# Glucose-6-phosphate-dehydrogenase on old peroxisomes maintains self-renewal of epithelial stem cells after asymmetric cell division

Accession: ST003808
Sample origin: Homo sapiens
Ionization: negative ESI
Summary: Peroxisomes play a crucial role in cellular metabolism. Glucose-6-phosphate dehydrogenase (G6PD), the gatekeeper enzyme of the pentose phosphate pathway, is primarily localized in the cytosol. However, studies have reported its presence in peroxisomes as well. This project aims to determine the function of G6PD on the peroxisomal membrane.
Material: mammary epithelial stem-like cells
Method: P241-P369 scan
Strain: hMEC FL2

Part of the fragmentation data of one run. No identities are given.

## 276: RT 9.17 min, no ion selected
60-100%: 750.8000 / 761.1000 / 761.9000 / 782.2000 / 785.4000 / 799.0000 / 811.4000 / 814.8000 / 833.5000 / 854.6000 / 868.6000 / 889.7000 / 893.5000 / 894.2000 / 904.4000 / 912.1000 / 928.5000 / 936.6000

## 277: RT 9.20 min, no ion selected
60-100%: 750.2000 / 751.7000 / 764.2000 / 784.3000 / 797.7000 / 807.8000 / 822.0000 / 831.9000 / 840.7000 / 843.1000 / 857.1000 / 868.0000 / 878.2000 / 886.0000 / 911.0000 / 921.2000 / 927.5000 / 946.8000

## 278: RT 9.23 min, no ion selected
60-100%: 771.6000 / 781.7000 / 785.6000 / 786.3000 / 807.2000 / 807.7000 / 810.5000 / 820.7000 / 831.7000 / 850.7000 / 864.3000 / 866.8000 / 874.5000 / 878.3000 / 914.3000 / 916.6000 / 943.2000 / 949.5000

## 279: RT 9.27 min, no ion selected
60-100%: 753.6000 / 757.6000 / 782.5000 / 786.0000 / 799.7000 / 807.7000 / 808.2000 / 814.9000 / 815.9000 / 817.7000 / 820.1000 / 890.5000 / 906.6000 / 916.9000 / 931.6000 / 938.0000 / 940.0000 / 945.0000

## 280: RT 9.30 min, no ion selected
60-100%: 805.7000 / 807.0000 / 808.0000 / 808.7000 / 814.0000 / 815.4000 / 833.4000 / 834.0000 / 835.8000 / 858.9000 / 875.5000 / 888.0000 / 936.0000 / 943.2000
25-60%: 809.6000 / 870.3000 / 881.2000 / 926.5000

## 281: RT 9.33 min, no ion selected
60-100%: 807.4000 / 814.8000 / 815.9000 / 833.8000 / 858.6000
25-60%: 767.8000 / 806.1000 / 808.7000 / 826.1000 / 840.2000 / 841.7000 / 846.5000 / 857.6000 / 866.7000 / 881.7000 / 882.2000 / 892.6000 / 910.5000

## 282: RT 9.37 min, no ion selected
60-100%: 833.5000
25-60%: 791.7000 / 807.5000 / 808.7000 / 814.3000 / 815.6000 / 820.8000 / 833.0000 / 834.1000 / 834.6000 / 835.6000 / 857.5000 / 858.3000 / 859.7000 / 898.8000 / 902.2000 / 915.8000 / 917.9000

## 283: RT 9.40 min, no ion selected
60-100%: 807.7000 / 834.0000 / 884.2000
25-60%: 771.8000 / 807.2000 / 814.5000 / 819.9000 / 830.1000 / 844.1000 / 857.5000 / 858.5000 / 862.8000 / 883.5000 / 901.1000 / 901.8000 / 912.7000 / 926.7000 / 930.8000

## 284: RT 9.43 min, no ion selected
60-100%: 833.6000
25-60%: 803.7000 / 807.5000 / 808.8000 / 814.6000 / 834.7000 / 835.2000 / 835.7000 / 836.5000 / 857.7000 / 859.4000 / 865.4000 / 883.5000 / 901.2000 / 901.7000 / 918.7000 / 919.5000
5-25%: 889.6000

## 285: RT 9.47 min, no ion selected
60-100%: 833.2000 / 833.7000 / 834.3000
25-60%: 807.5000 / 809.2000 / 835.8000 / 857.2000 / 858.5000 / 862.5000 / 875.9000 / 883.7000 / 885.5000 / 891.7000
5-25%: 806.6000 / 812.8000 / 821.4000 / 850.0000 / 906.7000

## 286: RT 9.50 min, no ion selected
60-100%: 762.7000 / 833.4000 / 833.8000 / 834.3000 / 901.5000 / 903.6000
25-60%: 807.6000 / 815.7000 / 828.9000 / 835.6000 / 857.6000 / 876.2000 / 883.2000 / 884.6000 / 914.3000 / 919.0000 / 940.8000 / 948.4000

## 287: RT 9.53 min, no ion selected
60-100%: 833.6000
25-60%: 765.1000 / 807.7000 / 816.0000 / 834.7000 / 835.3000 / 835.9000 / 857.7000 / 883.3000 / 883.8000 / 884.6000 / 902.9000 / 904.8000 / 909.0000 / 909.7000 / 917.7000 / 919.1000 / 920.0000

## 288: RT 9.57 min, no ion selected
60-100%: 833.0000 / 833.5000 / 883.9000 / 884.6000 / 885.9000 / 888.9000
25-60%: 765.8000 / 807.9000 / 810.0000 / 828.0000 / 835.3000 / 867.8000 / 883.4000 / 892.8000 / 901.9000 / 910.2000 / 916.1000 / 934.2000

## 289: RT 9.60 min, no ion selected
60-100%: 833.4000 / 834.1000 / 834.7000 / 884.8000
25-60%: 753.2000 / 757.2000 / 781.3000 / 814.9000 / 884.0000 / 889.4000 / 901.2000 / 909.1000 / 910.5000 / 911.9000 / 918.4000 / 919.1000 / 925.3000 / 933.5000

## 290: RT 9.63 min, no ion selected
60-100%: 753.8000 / 808.7000 / 833.9000 / 834.8000 / 835.9000 / 860.7000 / 883.7000 / 884.7000 / 909.4000 / 929.2000 / 944.6000
25-60%: 778.0000 / 786.5000 / 796.7000 / 840.1000 / 876.1000 / 917.2000 / 945.5000

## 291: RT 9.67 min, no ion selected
60-100%: 758.5000 / 794.2000 / 805.7000 / 807.6000 / 825.3000 / 826.9000 / 834.1000 / 835.8000 / 836.9000 / 842.1000 / 859.5000 / 867.8000 / 883.5000 / 884.0000 / 892.7000 / 893.4000 / 918.4000 / 918.9000

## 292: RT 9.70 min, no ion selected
60-100%: 824.1000 / 833.7000 / 834.9000 / 859.8000 / 860.6000 / 861.7000 / 866.2000 / 883.8000 / 884.5000 / 885.8000 / 913.7000
25-60%: 773.8000 / 780.0000 / 784.7000 / 844.8000 / 846.7000 / 870.8000 / 945.3000

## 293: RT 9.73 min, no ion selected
60-100%: 828.4000 / 833.6000 / 859.4000 / 859.9000 / 869.5000 / 883.4000 / 906.6000 / 948.7000
25-60%: 785.3000 / 800.0000 / 807.9000 / 811.7000 / 830.3000 / 855.2000 / 874.5000 / 892.4000 / 898.6000 / 923.5000

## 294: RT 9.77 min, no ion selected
60-100%: 753.4000 / 759.7000 / 765.0000 / 786.1000 / 789.9000 / 828.2000 / 828.8000 / 829.5000 / 830.6000 / 832.0000 / 833.7000 / 847.6000 / 851.9000 / 858.1000 / 861.1000 / 896.7000 / 901.7000 / 943.1000

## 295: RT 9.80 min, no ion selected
60-100%: 829.5000 / 831.7000 / 858.9000 / 884.6000 / 897.7000
25-60%: 767.5000 / 768.7000 / 781.1000 / 830.7000 / 833.9000 / 842.5000 / 861.1000 / 863.5000 / 880.4000 / 883.3000 / 886.5000 / 901.7000 / 910.0000

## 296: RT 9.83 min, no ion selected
60-100%: 828.7000
25-60%: 829.8000
5-25%: 754.8000 / 758.6000 / 777.2000 / 824.8000 / 831.0000 / 831.6000 / 833.8000 / 859.9000 / 861.6000 / 870.2000 / 883.6000 / 885.3000 / 887.5000 / 897.0000 / 913.7000 / 928.6000

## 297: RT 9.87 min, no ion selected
60-100%: 828.6000
25-60%: 829.6000
5-25%: 812.6000 / 827.5000 / 830.9000 / 833.0000 / 883.3000 / 883.8000 / 896.5000 / 904.0000
0-5%: 769.2000 / 831.6000 / 835.8000 / 853.0000 / 860.6000 / 897.1000 / 911.9000 / 912.5000

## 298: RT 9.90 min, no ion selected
60-100%: 828.8000
25-60%: 829.5000 / 829.9000
5-25%: 830.8000
0-5%: 896.6000

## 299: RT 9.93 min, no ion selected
60-100%: 828.7000
25-60%: 829.8000
5-25%: 830.8000
0-5%: 896.2000 / 897.8000

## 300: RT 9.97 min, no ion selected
60-100%: 828.7000
25-60%: 829.8000
5-25%: 827.4000 / 830.8000 / 896.2000 / 896.8000

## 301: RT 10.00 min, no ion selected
60-100%: 828.6000
5-25%: 827.5000 / 829.8000 / 830.9000 / 896.7000
0-5%: 753.9000

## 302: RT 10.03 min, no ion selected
60-100%: 828.7000
25-60%: 829.7000
5-25%: 753.4000 / 753.8000 / 754.6000 / 827.1000 / 830.6000 / 831.7000 / 886.3000 / 896.6000 / 897.4000
0-5%: 832.7000 / 871.8000 / 887.6000 / 912.7000 / 930.6000

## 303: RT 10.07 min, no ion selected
60-100%: 753.7000 / 828.8000
25-60%: 754.6000 / 829.7000
5-25%: 755.7000 / 822.7000 / 827.3000 / 830.5000 / 831.7000 / 859.9000 / 860.7000 / 883.2000 / 886.7000 / 889.0000 / 897.3000 / 898.0000 / 913.0000 / 926.3000

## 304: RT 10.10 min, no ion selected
60-100%: 753.7000
25-60%: 754.6000 / 828.5000
5-25%: 751.4000 / 752.6000 / 755.6000 / 756.7000 / 821.4000 / 827.4000 / 829.7000 / 831.0000 / 837.9000 / 838.9000 / 839.9000 / 843.1000 / 861.0000 / 884.9000 / 916.5000

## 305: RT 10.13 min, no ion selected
60-100%: 753.5000
25-60%: 754.8000
5-25%: 752.3000 / 755.6000 / 828.4000 / 828.8000 / 830.0000
0-5%: 830.7000
